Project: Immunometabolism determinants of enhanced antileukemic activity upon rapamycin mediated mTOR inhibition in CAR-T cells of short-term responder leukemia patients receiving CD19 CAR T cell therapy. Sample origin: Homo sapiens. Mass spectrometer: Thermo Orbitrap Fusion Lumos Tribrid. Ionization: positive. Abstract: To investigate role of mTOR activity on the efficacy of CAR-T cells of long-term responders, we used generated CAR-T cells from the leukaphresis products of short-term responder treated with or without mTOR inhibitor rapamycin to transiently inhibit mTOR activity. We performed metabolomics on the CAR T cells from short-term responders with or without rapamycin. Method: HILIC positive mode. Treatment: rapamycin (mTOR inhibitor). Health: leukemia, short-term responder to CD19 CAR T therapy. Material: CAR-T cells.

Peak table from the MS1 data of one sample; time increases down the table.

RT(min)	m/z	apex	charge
1.62	221.1174	1.4e5	-
1.62	364.1966	1.4e5	-
1.62	239.1642	1.3e5	-
1.62	280.1907	1.3e5	-
1.62	271.1542	1.3e5	-
1.62	269.2112	1.2e5	-
1.62	703.2137	1.2e5	-
1.62	167.1067	1.1e5	-
1.63	297.1334	1.3e6	1
1.63	165.1134	1.3e6	-
1.63	97.0648	7.6e5	-
1.63	655.3152	6.3e5	-
1.63	133.0648	4.2e5	-
1.63	448.2329	3.9e5	-
1.63	111.0804	3.1e5	-
1.63	105.0699	2.8e5	-
1.63	121.1012	2.8e5	-
1.63	115.0753	2.5e5	-
1.63	81.0699	2.2e5	-
1.63	325.2223	2.2e5	-
1.63	109.0648	2.1e5	-
1.63	169.0859	2.0e5	-
1.63	210.1124	2.0e5	-
1.63	392.2279	1.9e5	-
1.63	101.0597	1.9e5	-
1.63	311.2219	1.9e5	-
1.63	279.1226	1.8e5	-
1.63	193.1223	1.8e5	-
1.63	406.2432	1.8e5	-
1.63	214.1437	1.8e5	-
1.63	408.2226	1.7e5	-
1.63	250.1800	1.7e5	-
1.63	293.1750	1.6e5	-
1.63	378.2121	1.6e5	-
1.63	672.3417	1.6e5	-
1.63	229.1436	1.5e5	-
1.63	429.0886	1.5e5	-
1.63	373.2945	1.5e5	-
1.63	270.2428	1.4e5	-
1.63	180.1020	1.4e5	-
